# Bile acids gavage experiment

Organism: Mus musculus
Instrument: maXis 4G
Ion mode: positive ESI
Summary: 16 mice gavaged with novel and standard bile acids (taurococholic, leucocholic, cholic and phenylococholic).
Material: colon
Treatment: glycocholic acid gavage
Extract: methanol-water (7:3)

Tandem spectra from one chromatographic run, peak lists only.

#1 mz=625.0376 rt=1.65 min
393.9705 / 3
413.9747 / 2
415.9745 / 2
455.9963 / 2
475.9916 / 2
477.9913 / 6
540.0062 / 10
541.0061 / 2
558.0208 / 4
622.0273 / 100
623.0323 / 32

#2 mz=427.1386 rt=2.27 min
112.0534 / 9
164.0062 / 13
165.0130 / 6
199.0621 / 33
200.0651 / 12
207.0754 / 12
290.1001 / 6
324.0753 / 35
325.0767 / 7
326.0864 / 7
333.1558 / 6
340.0705 / 100
341.0781 / 20
342.0762 / 7

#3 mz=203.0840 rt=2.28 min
100.0267 / 16
103.0577 / 10
104.0627 / 7
117.0619 / 9
118.0679 / 10
127.0368 / 47
129.0321 / 6
130.0675 / 100
131.0719 / 20
132.0858 / 8
146.0632 / 25
158.0612 / 51
159.0614 / 9
173.0352 / 7

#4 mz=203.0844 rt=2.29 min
94.0574 / 6
103.0579 / 13
110.0521 / 6
118.0692 / 11
126.0269 / 10
127.0354 / 33
130.0685 / 100
131.0505 / 11
131.0707 / 6
144.0822 / 14
146.0644 / 12
158.0608 / 20
159.0733 / 10
190.0366 / 6

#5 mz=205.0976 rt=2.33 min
91.0587 / 32
115.0577 / 99
116.0602 / 13
117.0613 / 87
118.0681 / 99
130.0685 / 77
131.0720 / 12
132.0836 / 38
140.0496 / 9
142.0676 / 41
143.0742 / 100
144.0814 / 40
146.0619 / 25
170.0621 / 15

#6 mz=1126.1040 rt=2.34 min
118.0650 / 5
188.0724 / 76
205.0975 / 100
206.0999 / 15
209.0879 / 5
227.0819 / 6
403.2233 / 5
563.2245 / 6
922.0165 / 17
1007.0130 / 6

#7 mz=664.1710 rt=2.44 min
177.0318 / 10
231.0442 / 17
254.0619 / 10
259.1110 / 11
288.0623 / 10
293.0990 / 31
359.0997 / 9
437.1514 / 100
438.1507 / 14
535.1266 / 13
566.1961 / 76
567.1920 / 24
568.1906 / 11
664.1728 / 13

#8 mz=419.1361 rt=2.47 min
127.0346 / 39
134.0614 / 12
136.0676 / 13
162.0560 / 57
173.1315 / 13
175.1196 / 13
176.0219 / 11
185.1016 / 8
190.0523 / 100
191.0568 / 17
237.0903 / 9
270.0701 / 32
316.0721 / 48
317.0792 / 9

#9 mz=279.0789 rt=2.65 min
86.0109 / 15
100.0230 / 9
115.0573 / 11
132.0150 / 23
133.0662 / 10
134.0604 / 12
146.0617 / 100
147.0672 / 23
148.0793 / 25
159.0719 / 19
173.0310 / 27
174.0765 / 25
185.0699 / 8
190.0320 / 31

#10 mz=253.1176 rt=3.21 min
92.0503 / 5
106.0703 / 16
138.0573 / 7
145.0790 / 8
146.0807 / 7
147.0931 / 100
148.1020 / 11
161.1076 / 63
162.1149 / 9
189.1039 / 8
197.1025 / 7
207.1095 / 17
217.1065 / 5
235.1059 / 11

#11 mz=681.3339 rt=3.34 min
136.0787 / 17
137.0828 / 7
183.1530 / 17
211.1454 / 43
226.1525 / 8
251.1019 / 19
279.0970 / 77
344.1807 / 100
345.1883 / 14
472.2328 / 8
542.2851 / 12
617.3255 / 9
622.0413 / 17
681.3351 / 12

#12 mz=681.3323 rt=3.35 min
136.0768 / 26
183.1547 / 10
207.1123 / 10
211.1434 / 24
234.0926 / 9
247.1229 / 14
251.1027 / 24
279.0965 / 31
344.1805 / 100
345.1883 / 16
504.2432 / 10
542.2789 / 10
558.2672 / 9
622.0244 / 20

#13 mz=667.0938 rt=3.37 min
88.0444 / 12
143.1214 / 19
159.0795 / 16
187.0726 / 21
215.0991 / 13
217.0822 / 11
227.0659 / 53
245.0758 / 33
258.1070 / 11
288.1177 / 23
316.1134 / 100
317.1156 / 10
387.1487 / 43
622.0225 / 11

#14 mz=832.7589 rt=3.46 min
84.0864 / 17
106.0531 / 9
129.1047 / 100
183.1536 / 16
212.1034 / 10
226.1178 / 41
227.0649 / 9
240.1367 / 13
244.1274 / 12
313.1870 / 15
355.1624 / 19
373.1778 / 11
543.2712 / 9
619.3041 / 13

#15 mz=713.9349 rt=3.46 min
84.0867 / 27
102.0595 / 14
106.0540 / 15
129.1055 / 100
183.1491 / 16
185.0942 / 19
187.1459 / 16
211.1428 / 17
213.0886 / 17
217.0800 / 24
240.1335 / 33
244.1290 / 50
258.1450 / 18
313.1891 / 24

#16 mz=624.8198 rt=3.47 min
106.0523 / 3
129.1050 / 12
213.0874 / 3
240.1362 / 3
415.9725 / 3
455.9817 / 3
475.9976 / 4
477.9927 / 5
540.0058 / 14
541.0068 / 5
558.0142 / 5
585.2565 / 2
622.0270 / 100
623.0307 / 17

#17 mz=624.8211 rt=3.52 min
129.1042 / 4
393.9662 / 3
413.9783 / 4
477.9880 / 3
540.0021 / 12
541.0067 / 2
622.0283 / 100
623.0306 / 16

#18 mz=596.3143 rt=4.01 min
86.1031 / 7
110.0779 / 9
129.1044 / 26
171.1135 / 9
177.1059 / 7
199.0992 / 7
221.1285 / 100
222.1313 / 23
226.1533 / 22
227.1407 / 8
233.0785 / 8
249.1225 / 17
331.1664 / 25
575.3007 / 8

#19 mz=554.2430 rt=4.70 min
130.0921 / 7
148.0049 / 38
337.2497 / 9
396.2650 / 10
413.2695 / 29
414.2655 / 12
484.2460 / 28
485.2450 / 14
502.2583 / 24
518.2277 / 9
520.2530 / 11
536.2419 / 17
538.2854 / 17
554.2446 / 100

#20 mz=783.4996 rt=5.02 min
86.1033 / 5
110.0761 / 9
129.1085 / 8
143.1126 / 5
169.0939 / 5
175.0342 / 5
199.1490 / 6
202.0941 / 4
214.1169 / 4
272.1521 / 5
375.2131 / 100
376.2163 / 15
377.2250 / 11
627.3458 / 4

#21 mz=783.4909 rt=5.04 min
110.0772 / 14
120.0869 / 15
136.0754 / 10
184.0757 / 10
203.1268 / 8
211.1491 / 10
227.1774 / 9
317.2059 / 10
319.2226 / 16
348.1220 / 8
355.4188 / 10
375.2105 / 100
376.2191 / 11
377.2270 / 44

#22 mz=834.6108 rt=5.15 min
337.2561 / 3
355.2688 / 8
356.2621 / 5
373.2732 / 38
374.2764 / 8
391.2816 / 81
392.2852 / 16
393.2927 / 3
424.3032 / 4
426.3195 / 72
427.3237 / 15
429.2618 / 3
431.2735 / 100
449.2843 / 6

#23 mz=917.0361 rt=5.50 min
86.0997 / 46
102.0600 / 28
120.0832 / 73
136.0789 / 100
157.1365 / 39
195.0246 / 26
198.0895 / 26
199.1771 / 25
223.0170 / 46
244.0912 / 30
326.1721 / 29
336.0722 / 59
633.3257 / 26
850.4731 / 28

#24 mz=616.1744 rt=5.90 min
337.2493 / 8
387.2174 / 3
462.2176 / 3
462.2679 / 10
463.2708 / 7
464.2595 / 7
490.2879 / 7
502.2544 / 5
555.1635 / 5
557.1624 / 35
558.1098 / 3
558.1710 / 8
614.1748 / 13
616.1746 / 100

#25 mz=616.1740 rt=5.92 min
148.0071 / 2
311.2601 / 1
462.2666 / 4
463.2685 / 2
498.1434 / 2
499.1550 / 1
502.2504 / 1
543.1482 / 1
555.1713 / 4
557.1626 / 46
558.1635 / 17
559.1684 / 4
614.1775 / 6
616.1744 / 100

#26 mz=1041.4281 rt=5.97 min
86.1011 / 6
88.0449 / 5
129.1071 / 5
205.0824 / 5
264.1593 / 5
427.0491 / 5
445.2885 / 10
463.1894 / 5
468.3245 / 5
582.2431 / 7
595.2920 / 6
616.1790 / 100
617.1771 / 45
618.1877 / 13

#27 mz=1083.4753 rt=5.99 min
104.1112 / 39
184.0777 / 5
468.2477 / 4
468.3055 / 62
469.3057 / 17
490.2876 / 27
491.2884 / 4
492.2997 / 4
614.1792 / 7
615.1838 / 4
616.1750 / 48
617.1774 / 23
618.1810 / 5
1083.4772 / 100

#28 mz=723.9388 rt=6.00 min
104.1114 / 35
431.2153 / 15
450.2982 / 2
468.3051 / 4
490.2888 / 100
491.2925 / 22
492.2873 / 6

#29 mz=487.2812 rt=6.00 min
86.1028 / 3
104.1113 / 35
146.9849 / 8
285.2419 / 8
431.2145 / 100
432.2172 / 5
450.2985 / 2

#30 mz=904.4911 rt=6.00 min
104.1126 / 11
431.2150 / 18
432.2176 / 4
468.3090 / 3
490.2881 / 100
491.2902 / 26
492.2952 / 3

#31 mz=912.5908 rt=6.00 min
104.1097 / 32
114.0529 / 7
172.0752 / 7
213.1225 / 6
240.1337 / 8
262.1142 / 6
431.2187 / 26
432.2288 / 9
437.1933 / 7
452.3151 / 7
468.3051 / 36
490.2883 / 100
491.2936 / 23
492.2893 / 16

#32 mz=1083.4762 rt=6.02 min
104.1103 / 65
105.1129 / 9
431.2175 / 10
468.3070 / 62
469.3063 / 17
470.3141 / 5
490.2914 / 34
491.2890 / 10
615.1780 / 6
616.1765 / 47
617.1745 / 22
618.2026 / 6
1081.5150 / 6
1083.4824 / 100

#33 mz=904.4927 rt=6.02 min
104.1116 / 15
431.2173 / 18
432.2181 / 3
490.2891 / 100
491.2924 / 20
492.2955 / 5

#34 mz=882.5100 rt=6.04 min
104.1095 / 10
105.0612 / 3
145.0237 / 3
159.0948 / 3
184.0747 / 28
311.2581 / 4
437.1871 / 6
450.2860 / 5
461.2010 / 3
468.3062 / 100
469.3100 / 28
470.3085 / 7
490.2833 / 22
491.2893 / 9

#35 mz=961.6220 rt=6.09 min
104.1098 / 8
184.0743 / 96
185.0743 / 9
468.3076 / 100
469.3118 / 15
490.2882 / 25
491.2954 / 12
494.3239 / 90
495.3266 / 12
496.3303 / 7
516.3054 / 34
517.3060 / 7
540.3066 / 19
961.6209 / 24

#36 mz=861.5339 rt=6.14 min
104.1122 / 26
238.2517 / 10
311.2585 / 56
391.2272 / 15
410.2647 / 35
411.2724 / 11
434.2663 / 36
437.1976 / 15
452.2733 / 100
453.2856 / 29
454.2812 / 11
457.2327 / 12
468.3074 / 13
516.3030 / 18

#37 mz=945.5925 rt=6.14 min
104.1117 / 6
184.0739 / 23
185.0762 / 3
476.3156 / 3
490.2909 / 2
494.3214 / 100
495.3264 / 25
496.2352 / 4
496.3289 / 6
516.2976 / 3

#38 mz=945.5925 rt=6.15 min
104.1109 / 7
184.0740 / 12
452.3143 / 3
476.3105 / 3
494.3215 / 100
495.3258 / 28
496.3289 / 4

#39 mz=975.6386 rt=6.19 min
104.1098 / 11
184.0742 / 100
185.0791 / 7
464.3139 / 4
476.3102 / 3
482.3212 / 99
483.3248 / 18
484.3261 / 3
494.3222 / 98
495.3289 / 28
496.3319 / 4
516.3014 / 19
517.3059 / 7
975.6432 / 33

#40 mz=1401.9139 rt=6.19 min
104.1109 / 9
457.2359 / 3
494.3215 / 24
495.3260 / 13
516.2293 / 6
516.3044 / 59
517.3034 / 12
616.2264 / 4
1009.6221 / 100
1010.6291 / 59
1011.6341 / 20
1012.6011 / 4
1399.6191 / 4
1400.1239 / 4

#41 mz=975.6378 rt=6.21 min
104.1124 / 52
184.0768 / 83
457.2264 / 11
482.3185 / 100
483.3334 / 24
484.3246 / 6
494.3180 / 85
495.3248 / 35
496.3319 / 7
504.3031 / 8
516.3029 / 87
517.3096 / 33
585.2126 / 7
975.6522 / 23

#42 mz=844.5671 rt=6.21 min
104.1112 / 7
142.0348 / 6
201.1222 / 5
311.2560 / 61
312.2612 / 17
391.2216 / 6
434.2647 / 22
436.2689 / 5
452.2787 / 100
453.2799 / 17
454.2863 / 7
494.3164 / 5
516.3082 / 20
517.3080 / 6

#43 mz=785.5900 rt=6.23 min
104.1104 / 32
125.0068 / 6
146.9848 / 9
175.1450 / 7
184.0746 / 62
215.1785 / 7
339.2676 / 7
357.2761 / 100
358.2784 / 30
375.2859 / 8
457.2315 / 20
458.2386 / 10
504.2762 / 8
516.3033 / 17

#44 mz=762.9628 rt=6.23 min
104.1113 / 30
136.0777 / 3
184.0721 / 22
437.1885 / 3
457.2338 / 12
458.2386 / 6
490.2126 / 3
494.3236 / 10
495.3170 / 9
516.1782 / 3
516.3030 / 100
517.3079 / 41
518.3220 / 6
540.3251 / 4

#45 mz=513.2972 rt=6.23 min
86.1025 / 2
104.1114 / 43
146.9846 / 10
311.2583 / 6
457.2312 / 100
458.2328 / 8

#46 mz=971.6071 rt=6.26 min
104.1132 / 13
184.0726 / 20
303.1882 / 4
457.2298 / 4
464.3105 / 3
482.2722 / 3
482.3214 / 32
483.3141 / 4
494.3231 / 100
495.3270 / 29
496.3239 / 6
504.3038 / 5
516.3074 / 31
517.3062 / 6

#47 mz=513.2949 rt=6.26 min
86.1016 / 3
104.1111 / 36
146.9843 / 10
311.2537 / 5
457.2309 / 100
458.2362 / 9

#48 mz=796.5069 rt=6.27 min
104.1115 / 32
105.1140 / 4
146.9857 / 4
311.2571 / 2
445.2430 / 4
446.2369 / 2
457.2292 / 33
458.2349 / 8
459.2415 / 2
482.3182 / 2
504.3026 / 6
516.3033 / 100
517.3065 / 24
518.3123 / 7

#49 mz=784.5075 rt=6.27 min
86.0998 / 3
104.1115 / 42
146.9851 / 3
184.0750 / 6
357.2771 / 4
445.2310 / 41
446.2328 / 9
447.2362 / 2
504.3035 / 100
505.3051 / 23
506.3098 / 3

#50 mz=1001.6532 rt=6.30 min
104.1116 / 17
184.0742 / 83
445.2274 / 6
482.3227 / 100
483.3252 / 26
504.3043 / 34
505.3102 / 14
516.3038 / 16
517.3077 / 5
520.3384 / 87
521.3397 / 25
522.3458 / 5
998.6331 / 6
1001.6556 / 35

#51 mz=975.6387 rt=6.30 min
104.1107 / 21
105.1170 / 5
184.0745 / 21
482.3220 / 100
483.3247 / 31
494.3223 / 99
495.3265 / 28
496.3291 / 7
504.3080 / 19
505.3149 / 5
516.2988 / 4
542.3181 / 5
544.3345 / 7
975.6417 / 37

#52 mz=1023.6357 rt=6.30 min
104.1117 / 21
184.0742 / 51
482.3222 / 89
483.3207 / 17
495.3194 / 9
504.3051 / 47
505.3038 / 18
516.3066 / 8
520.3384 / 7
542.3182 / 44
543.3188 / 9
544.3386 / 100
545.3413 / 31
1023.6344 / 15

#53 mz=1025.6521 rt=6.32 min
104.1131 / 17
184.0766 / 39
482.3224 / 41
483.3370 / 9
494.3169 / 8
504.3093 / 17
505.3012 / 11
516.3057 / 14
542.3178 / 19
544.3392 / 100
545.3384 / 44
546.3497 / 13
566.3212 / 9
1023.6478 / 8

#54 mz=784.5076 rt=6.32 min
104.1113 / 42
146.9812 / 5
184.0735 / 39
443.2441 / 5
445.2341 / 48
446.2336 / 16
457.2296 / 6
500.2700 / 5
502.3226 / 6
504.2406 / 5
504.3050 / 100
505.3105 / 23
506.3133 / 6
516.3101 / 5

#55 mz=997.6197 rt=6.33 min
104.1118 / 21
184.0742 / 95
457.2351 / 14
482.3202 / 29
494.3278 / 16
495.3285 / 15
504.3057 / 61
516.3048 / 85
517.3033 / 43
520.3373 / 100
521.3408 / 24
522.2510 / 22
542.3196 / 15
997.6319 / 15

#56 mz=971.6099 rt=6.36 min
104.1108 / 10
184.0747 / 12
478.2921 / 25
482.3220 / 24
494.3217 / 100
495.3243 / 25
500.2745 / 15
502.2912 / 35
503.2920 / 9
504.3057 / 17
520.3378 / 38
521.3419 / 13
542.3193 / 26
543.3214 / 10

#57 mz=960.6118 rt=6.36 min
104.1122 / 13
184.0770 / 27
478.2976 / 6
479.2894 / 11
479.3427 / 10
480.2976 / 7
482.3188 / 100
483.3214 / 25
484.3279 / 6
520.3415 / 45
521.3391 / 32
526.2885 / 7
542.3201 / 27
543.3204 / 14

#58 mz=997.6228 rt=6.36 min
104.1104 / 7
184.0745 / 8
478.3255 / 4
482.3228 / 15
494.3248 / 2
502.3261 / 3
520.3392 / 100
521.3419 / 27
522.3430 / 4

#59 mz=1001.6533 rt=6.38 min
104.1117 / 9
184.0737 / 13
478.3351 / 2
480.3337 / 2
482.3221 / 41
483.3262 / 12
520.3373 / 100
521.3414 / 40
522.3458 / 8
542.3215 / 3
1001.6591 / 10

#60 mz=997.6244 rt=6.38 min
104.1099 / 6
184.0745 / 7
478.3258 / 3
480.3376 / 3
482.3223 / 19
483.3265 / 4
494.3212 / 2
502.3247 / 2
520.3381 / 100
521.3400 / 30
522.3426 / 6
542.3132 / 3
544.3361 / 3

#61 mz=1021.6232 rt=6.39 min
104.1095 / 21
184.0763 / 16
482.3210 / 11
494.3215 / 4
504.3053 / 8
505.3051 / 5
520.3381 / 100
521.3371 / 26
522.3420 / 8
542.3180 / 49
543.3231 / 14
544.3339 / 32
545.3373 / 6
568.3336 / 6

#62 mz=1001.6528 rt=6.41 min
104.1106 / 14
184.0741 / 26
482.3216 / 29
483.3241 / 8
520.3348 / 100
521.3414 / 37
522.3451 / 6
542.3184 / 9
543.3139 / 5
544.3392 / 25
545.3414 / 13
546.3436 / 4
566.3199 / 10
1001.6589 / 9

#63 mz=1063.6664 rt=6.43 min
104.1115 / 20
184.0741 / 16
483.2563 / 7
494.3173 / 9
508.3315 / 10
520.3358 / 55
521.3392 / 23
542.3223 / 100
543.3209 / 30
544.3351 / 39
545.3405 / 14
546.3564 / 8
1061.6578 / 14
1063.6591 / 17

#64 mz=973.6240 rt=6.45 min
104.1127 / 11
184.0753 / 81
459.2515 / 7
466.3232 / 5
482.3203 / 5
496.3370 / 79
497.3416 / 29
508.3412 / 9
509.3391 / 9
518.3191 / 55
519.3195 / 19
520.3375 / 100
521.3407 / 28
522.3463 / 6

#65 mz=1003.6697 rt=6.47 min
104.1113 / 5
184.0739 / 85
185.0775 / 7
496.3382 / 100
497.3398 / 25
498.3349 / 5
506.3595 / 4
508.3377 / 52
509.3414 / 16
510.3480 / 4
518.3182 / 44
519.3231 / 14
991.6763 / 6
1003.6664 / 24

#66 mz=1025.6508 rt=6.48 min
104.1108 / 10
184.0766 / 16
496.3376 / 100
497.3393 / 49
498.3465 / 10
518.3194 / 62
519.3181 / 19
520.3360 / 30
521.3351 / 10
542.3122 / 19
568.3372 / 12
1013.6426 / 10
1013.6845 / 11
1025.6566 / 17

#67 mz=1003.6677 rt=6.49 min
184.0744 / 100
459.2458 / 10
496.3381 / 91
497.3361 / 28
506.3614 / 10
508.3369 / 36
509.3380 / 13
518.3207 / 69
519.3251 / 20
520.3372 / 8
542.3195 / 8
544.3278 / 12
546.3471 / 9
1003.6737 / 12

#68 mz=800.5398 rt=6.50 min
146.9841 / 13
184.0755 / 4
313.2739 / 8
459.2452 / 44
460.2502 / 7
518.3192 / 100
519.3232 / 30
520.3276 / 6

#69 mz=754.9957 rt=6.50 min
146.9801 / 6
184.0735 / 100
185.0788 / 9
230.1092 / 4
454.2869 / 9
459.2455 / 15
460.2353 / 5
476.2663 / 4
496.3340 / 53
497.3368 / 13
508.3301 / 3
518.3152 / 72
519.3266 / 19
520.3320 / 5

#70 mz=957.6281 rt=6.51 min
104.1136 / 5
184.0737 / 100
185.0779 / 7
313.2705 / 4
476.2713 / 8
494.3152 / 6
496.3370 / 97
497.3405 / 30
498.3433 / 5
504.3019 / 5
504.3404 / 4
508.3380 / 18
509.3341 / 5
518.3145 / 7

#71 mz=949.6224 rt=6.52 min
184.0745 / 71
185.0780 / 5
478.3266 / 4
494.3204 / 4
496.3364 / 100
497.3401 / 25
498.2554 / 3
498.3447 / 4

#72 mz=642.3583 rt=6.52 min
122.0659 / 9
140.0711 / 10
152.0732 / 13
170.0802 / 11
188.0947 / 69
189.0963 / 9
206.1067 / 11
220.0375 / 19
294.0741 / 8
339.2879 / 100
340.2901 / 27
540.3071 / 12
558.3160 / 23
559.3238 / 7

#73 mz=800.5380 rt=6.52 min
146.9844 / 17
184.0718 / 19
185.0798 / 4
313.2715 / 11
314.2843 / 6
459.2427 / 43
460.2517 / 6
496.3421 / 3
497.3432 / 3
504.3068 / 4
516.2952 / 4
518.3193 / 100
519.3204 / 22
520.3300 / 9

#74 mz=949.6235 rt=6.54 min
184.0743 / 52
185.0777 / 2
478.3279 / 3
494.3226 / 3
496.3368 / 100
497.3402 / 24
498.2531 / 2
498.3429 / 4

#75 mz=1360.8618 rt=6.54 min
313.2718 / 2
436.2797 / 4
454.2903 / 100
455.2936 / 24
456.2983 / 4
907.5764 / 23
908.5817 / 10
909.5829 / 3

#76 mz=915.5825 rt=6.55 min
282.2757 / 9
313.2736 / 40
314.2796 / 8
393.2358 / 10
415.2186 / 6
433.2301 / 13
436.2822 / 22
437.2773 / 6
454.2911 / 100
455.2937 / 30
462.2968 / 48
463.3028 / 16
476.2708 / 65
477.2786 / 12

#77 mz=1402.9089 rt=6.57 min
496.3368 / 100
497.3381 / 24
498.3410 / 5
949.6250 / 20
950.6301 / 9
951.6376 / 4

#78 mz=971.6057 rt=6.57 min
104.1112 / 10
184.0763 / 6
459.2517 / 9
460.2523 / 4
478.3321 / 2
496.3375 / 20
497.3373 / 5
518.3189 / 100
519.3219 / 22
520.3332 / 9
521.3331 / 2

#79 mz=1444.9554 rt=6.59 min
496.3315 / 10
497.3380 / 4
991.6677 / 100
992.6699 / 52
993.6699 / 15
994.6741 / 4

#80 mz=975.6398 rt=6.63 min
104.1111 / 6
184.0743 / 19
478.3264 / 2
496.3378 / 100
497.3411 / 23
498.3437 / 4
518.3205 / 10
519.3235 / 4
520.3270 / 2
522.3525 / 11
523.3593 / 3

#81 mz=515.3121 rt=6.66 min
86.1014 / 3
104.1108 / 34
146.9837 / 6
313.2725 / 7
459.2449 / 100
460.2505 / 7

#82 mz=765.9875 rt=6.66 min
104.1108 / 20
184.0736 / 15
459.2465 / 15
460.2514 / 2
496.3368 / 40
497.3341 / 9
518.2252 / 3
518.3189 / 100
519.3195 / 26
520.3380 / 5
522.3517 / 10
523.3535 / 3
544.3389 / 5

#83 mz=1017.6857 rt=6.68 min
104.1111 / 24
184.0742 / 55
459.2435 / 11
496.3369 / 100
497.3399 / 28
518.3194 / 97
519.3226 / 43
520.3290 / 13
522.3536 / 77
523.3575 / 19
1013.6528 / 16
1014.6552 / 15
1015.6633 / 7
1017.6878 / 48

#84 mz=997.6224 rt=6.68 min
104.1115 / 14
184.0748 / 22
459.2478 / 5
496.3370 / 72
497.3398 / 57
498.3436 / 30
499.3455 / 6
518.3188 / 100
519.3226 / 27
520.3305 / 8
522.3546 / 22
992.6725 / 5
993.6779 / 19
994.6827 / 9

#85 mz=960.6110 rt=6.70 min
339.2876 / 29
340.2914 / 6
419.2547 / 3
462.2955 / 17
463.2993 / 5
480.3061 / 100
481.3097 / 28
482.3139 / 4
522.3528 / 2

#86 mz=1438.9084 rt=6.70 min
339.2865 / 2
462.3006 / 3
480.3065 / 100
481.3095 / 25
482.3142 / 3
496.3375 / 12
497.3433 / 2
502.2843 / 2
518.3226 / 3
522.3550 / 15
523.3568 / 4
959.6085 / 18
960.6131 / 10
961.6168 / 3

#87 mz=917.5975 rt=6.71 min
216.0631 / 2
284.2938 / 2
308.2936 / 3
339.2875 / 38
340.2910 / 9
419.2550 / 5
420.2811 / 4
438.2955 / 45
439.2997 / 12
462.2957 / 20
463.2997 / 5
480.3059 / 100
481.3098 / 24
482.3129 / 4

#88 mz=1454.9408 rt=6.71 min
480.3042 / 6
481.3115 / 3
496.3376 / 100
497.3384 / 28
498.3402 / 6
522.3497 / 17
523.3500 / 7
975.6395 / 21
976.6456 / 16
977.6447 / 4
1017.6859 / 4
1018.7007 / 5

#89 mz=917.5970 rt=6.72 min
266.2840 / 3
284.2933 / 3
339.2874 / 47
340.2899 / 11
419.2547 / 4
420.2818 / 3
438.2952 / 49
439.2975 / 11
462.2947 / 22
463.2977 / 5
480.3055 / 100
481.3093 / 23
482.3144 / 4
482.3543 / 3

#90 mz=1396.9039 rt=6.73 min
480.3080 / 6
496.3397 / 3
522.3532 / 100
523.3577 / 29
524.3597 / 7
917.5983 / 4
918.5895 / 3
959.6412 / 16
960.6450 / 9
961.6443 / 3

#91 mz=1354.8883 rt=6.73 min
438.2962 / 51
439.3041 / 12
462.3041 / 5
480.3059 / 100
481.3063 / 27
482.3637 / 3
522.3571 / 11
523.3654 / 5
875.5772 / 3
917.6088 / 13
918.6036 / 8
1043.6857 / 2
